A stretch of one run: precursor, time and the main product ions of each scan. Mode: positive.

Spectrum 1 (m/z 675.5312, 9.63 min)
61.0347  6% | 98.9823  9% | 113.9316  5% | 124.9982  42% | 160.9546  3% | 184.0650  38% | 346.0376  5% | 347.0169  7% | 370.0489  4% | 397.2845  3% | 496.3121  4% | 524.3813  3% | 598.4599  4% | 637.6346  3% | 657.5113  9% | 658.4202  4% | 659.4020  3% | 675.5273  100%

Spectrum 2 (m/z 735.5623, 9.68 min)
98.9794  3% | 104.1019  4% | 109.0969  3% | 113.0955  3% | 124.9984  11% | 184.0685  6% | 194.8127  2% | 310.1629  2% | 313.2840  2% | 479.3700  5% | 480.3593  2% | 532.7639  2% | 628.4537  2% | 675.4261  3% | 730.6420  3% | 732.5596  17% | 733.5823  24% | 735.5724  100%

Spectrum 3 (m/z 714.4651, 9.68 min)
95.0771  2% | 104.1053  3% | 124.9993  8% | 127.0046  3% | 184.0739  3% | 313.2871  3% | 367.2878  3% | 378.2947  3% | 407.3244  2% | 423.1671  2% | 438.8093  3% | 439.3419  5% | 470.3129  2% | 572.3630  2% | 577.5095  8% | 683.0212  2% | 711.0338  2% | 714.4662  100%

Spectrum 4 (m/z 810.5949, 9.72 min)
104.1035  15% | 124.9974  17% | 125.9997  2% | 143.0144  1% | 184.0743  26% | 185.0817  2% | 280.2611  1% | 479.3245  1% | 487.4142  1% | 492.3146  1% | 506.3490  1% | 636.6688  1% | 758.7512  1% | 793.6927  1% | 795.3015  1% | 807.6179  1% | 808.4677  2% | 810.6005  100%

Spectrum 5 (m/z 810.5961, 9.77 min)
86.0913  4% | 98.9792  4% | 104.1040  7% | 124.9983  23% | 125.9974  1% | 126.9989  2% | 149.1323  1% | 184.0768  27% | 185.0832  2% | 311.3033  1% | 388.3746  1% | 475.7401  1% | 489.4630  1% | 506.3335  1% | 707.6655  1% | 751.5103  1% | 808.0584  1% | 810.5944  100%

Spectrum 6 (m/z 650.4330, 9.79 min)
86.0931  4% | 98.9851  2% | 104.1024  5% | 124.9984  5% | 184.0753  4% | 253.2565  2% | 320.2604  3% | 341.3041  3% | 449.4822  1% | 460.2785  2% | 508.2148  1% | 518.0287  3% | 633.4050  3% | 634.4062  2% | 647.5046  3% | 648.4447  11% | 648.8001  1% | 650.4413  100%

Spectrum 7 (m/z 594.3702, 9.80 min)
104.1008  100% | 107.0979  23% | 124.9989  39% | 152.0571  22% | 184.0595  25% | 205.1340  7% | 275.9933  8% | 307.0580  17% | 334.0711  10% | 517.3832  14% | 548.2861  9% | 575.4716  10% | 577.9816  7% | 579.3685  12% | 580.4626  16% | 590.7161  7% | 592.4243  33%

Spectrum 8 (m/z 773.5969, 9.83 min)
95.0796  32% | 109.0900  30% | 124.9952  100% | 184.0741  67% | 185.0688  37% | 206.7604  27% | 240.2358  31% | 299.0646  27% | 385.2683  77% | 392.3029  26% | 510.3297  26% | 573.5385  27% | 601.5163  27% | 631.5569  27% | 632.6136  28% | 635.5309  40% | 636.5369  45% | 755.4930  30%

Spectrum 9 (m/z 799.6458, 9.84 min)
124.9967  41% | 184.0709  26% | 403.1972  21% | 427.3203  19% | 478.3155  11% | 502.3391  13% | 508.3632  16% | 546.5612  14% | 670.3815  12% | 699.4470  11% | 743.4788  10% | 744.4120  14% | 781.5467  12% | 782.5883  11% | 784.5684  18% | 786.7032  10% | 797.6727  13% | 799.6564  100%

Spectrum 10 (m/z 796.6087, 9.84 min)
98.9748  7% | 125.0016  14% | 184.0745  9% | 341.3237  9% | 344.0409  7% | 363.6547  10% | 407.3265  7% | 520.4788  11% | 531.8085  9% | 674.9268  8% | 746.3738  7% | 761.5674  13% | 766.7054  7% | 779.4863  9% | 780.5966  7% | 786.6296  7% | 787.5939  8% | 796.6187  100%

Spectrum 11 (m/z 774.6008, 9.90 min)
98.9734  5% | 102.0871  7% | 104.1052  6% | 105.0567  6% | 184.0677  5% | 385.2667  21% | 388.2826  6% | 390.2981  6% | 392.2820  16% | 469.4672  5% | 510.3345  4% | 603.5640  5% | 615.4223  5% | 635.5312  6% | 636.5365  10% | 718.5516  6% | 757.6187  7% | 774.5971  100%

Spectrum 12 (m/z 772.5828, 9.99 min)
91.0640  3% | 104.1081  3% | 124.9931  10% | 166.8102  2% | 184.0862  7% | 265.2566  3% | 286.1141  2% | 351.3210  3% | 385.2748  3% | 392.2759  3% | 514.4819  3% | 629.5597  2% | 631.5258  3% | 632.5804  3% | 700.5740  3% | 712.4816  3% | 743.4589  3% | 772.5859  100%

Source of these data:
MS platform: micrOTOF-Q II
Run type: blank
Dataset: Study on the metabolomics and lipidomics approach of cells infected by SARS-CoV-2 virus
